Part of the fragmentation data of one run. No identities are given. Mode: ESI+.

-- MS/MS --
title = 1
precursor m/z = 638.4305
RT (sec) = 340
	88.113  9
	223.052  4
	271.206  3
	279.115  4
	335.178  4
	453.123  7
	509.182  24
	565.246  18
	621.309  100
	638.431  33

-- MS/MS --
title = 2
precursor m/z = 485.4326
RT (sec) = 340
	59.061  90
	485.432  100

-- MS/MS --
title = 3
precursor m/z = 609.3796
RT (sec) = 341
	59.063  11
	591.452  3
	609.375  100

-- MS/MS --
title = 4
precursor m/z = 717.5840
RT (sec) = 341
	125.004  1
	184.073  60
	185.077  1
	186.082  1
	528.479  1
	652.431  13
	711.563  12
	717.580  100

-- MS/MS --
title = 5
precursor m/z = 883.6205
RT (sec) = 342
	100.113  7
	603.526  1
	604.537  12
	605.536  8
	606.541  16
	664.313  1
	823.511  2
	866.555  3
	866.581  2
	883.628  100

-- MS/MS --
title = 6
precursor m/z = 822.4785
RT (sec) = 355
	184.074  12
	639.470  11
	704.565  5
	762.487  3
	762.529  10
	762.577  4
	763.476  12
	766.428  3
	804.603  2
	822.482  100

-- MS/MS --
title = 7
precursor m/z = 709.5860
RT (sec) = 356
	184.073  1
	496.506  2
	502.500  1
	520.502  1
	526.516  15
	650.506  30
	709.579  100

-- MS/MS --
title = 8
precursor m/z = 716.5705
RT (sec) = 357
	184.072  35
	185.076  6
	264.270  4
	518.488  5
	536.504  5
	575.485  4
	698.550  16
	704.581  2
	705.568  2
	716.570  100

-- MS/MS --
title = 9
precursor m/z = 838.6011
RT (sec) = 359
	184.073  19
	604.539  1
	653.548  2
	778.046  1
	780.549  100
	820.620  4
	838.606  25

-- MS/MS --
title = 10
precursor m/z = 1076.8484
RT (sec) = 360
	542.484  3
	543.505  1
	666.482  16
	725.550  100
	726.554  9
	1074.340  1
	1076.839  67

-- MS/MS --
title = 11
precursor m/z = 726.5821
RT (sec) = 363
	146.981  2
	542.490  10
	543.494  55
	585.485  2
	666.483  10
	667.486  100

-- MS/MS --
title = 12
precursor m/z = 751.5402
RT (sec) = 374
	184.073  9
	327.291  2
	546.520  2
	568.506  66
	579.534  76
	692.497  100
	703.570  7

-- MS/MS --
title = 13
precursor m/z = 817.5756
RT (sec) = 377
	184.073  44
	645.483  14
	759.566  18
	769.480  16
	806.566  94
	807.568  20
	808.580  23
	809.577  21
	810.579  13
	817.577  100

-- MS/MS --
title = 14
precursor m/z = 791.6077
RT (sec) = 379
	184.073  30
	185.076  2
	650.523  3
	758.563  5
	759.571  4
	782.566  100
	783.568  91
	784.572  3

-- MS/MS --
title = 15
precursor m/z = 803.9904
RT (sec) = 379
	125.000  1
	184.073  85
	185.076  8
	599.499  2
	621.478  8
	745.479  5
	758.565  5
	782.568  97
	783.572  100
	784.575  34

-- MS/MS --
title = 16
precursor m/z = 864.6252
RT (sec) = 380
	184.073  14
	782.560  1
	804.546  1
	806.565  100
	846.635  2

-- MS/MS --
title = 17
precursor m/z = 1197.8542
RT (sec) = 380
	184.073  18
	782.570  83
	783.571  42
	804.556  8
	806.563  100
	807.574  67
	808.582  11
	828.557  9
	830.543  8
	1197.840  46

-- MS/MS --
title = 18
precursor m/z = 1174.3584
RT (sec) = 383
	184.073  23
	758.566  69
	759.570  33
	760.570  10
	782.566  100
	783.569  75
	784.575  23
	806.566  31
	807.569  30
	808.579  33

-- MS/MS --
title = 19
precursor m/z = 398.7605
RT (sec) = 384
	86.100  3
	124.997  3
	162.943  2
	163.015  5
	283.266  4
	295.196  5
	313.197  3
	319.194  100
	337.208  9
	398.759  35

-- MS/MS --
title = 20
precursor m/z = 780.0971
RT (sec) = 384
	125.000  1
	184.073  66
	185.076  7
	186.077  2
	575.501  1
	597.484  4
	721.477  6
	758.568  68
	759.569  100
	760.575  47

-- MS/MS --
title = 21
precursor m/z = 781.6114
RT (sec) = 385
	146.981  9
	184.073  100
	576.502  11
	597.483  11
	598.486  47
	621.483  8
	721.478  11
	722.477  65
	758.569  44
	760.580  8

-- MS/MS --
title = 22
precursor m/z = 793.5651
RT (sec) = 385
	184.073  100
	185.076  15
	621.483  7
	745.474  5
	758.570  32
	759.570  46
	760.575  35
	761.574  11
	780.543  13
	782.567  28

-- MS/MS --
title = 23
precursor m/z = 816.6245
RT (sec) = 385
	184.073  21
	758.566  100
	782.563  2
	783.571  2
	806.575  2
	807.568  3
	808.580  3
	809.585  2

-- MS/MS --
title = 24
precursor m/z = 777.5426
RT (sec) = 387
	184.073  3
	478.327  9
	502.326  11
	575.500  4
	637.428  1
	649.419  6
	664.262  2
	737.428  1
	758.569  3
	777.543  100

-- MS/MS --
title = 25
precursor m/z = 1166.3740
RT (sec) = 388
	184.073  9
	758.566  100
	759.566  11
	782.565  53
	783.571  5
	808.576  1

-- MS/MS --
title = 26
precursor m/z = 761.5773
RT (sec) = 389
	125.000  1
	184.073  26
	185.076  12
	186.078  9
	187.081  1
	759.146  1
	761.573  100

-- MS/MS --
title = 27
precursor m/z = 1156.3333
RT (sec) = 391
	184.073  12
	185.074  2
	478.324  1
	758.568  59
	759.567  100
	760.571  66
	761.577  25
	762.582  4
	777.546  3
	1156.321  96

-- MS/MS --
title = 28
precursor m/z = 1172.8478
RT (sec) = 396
	184.072  20
	758.569  53
	759.568  21
	780.548  58
	781.554  26
	782.568  100
	784.580  18
	804.549  34
	806.567  25
	1172.839  82

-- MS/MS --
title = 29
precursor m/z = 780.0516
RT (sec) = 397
	184.073  38
	185.076  1
	597.485  1
	721.478  2
	758.566  100
	759.568  19
	760.572  7

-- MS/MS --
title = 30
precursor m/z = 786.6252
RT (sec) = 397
	125.000  4
	184.073  100
	185.076  40
	186.078  16
	784.073  4

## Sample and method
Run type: pooled QC
Method: positive mode
Data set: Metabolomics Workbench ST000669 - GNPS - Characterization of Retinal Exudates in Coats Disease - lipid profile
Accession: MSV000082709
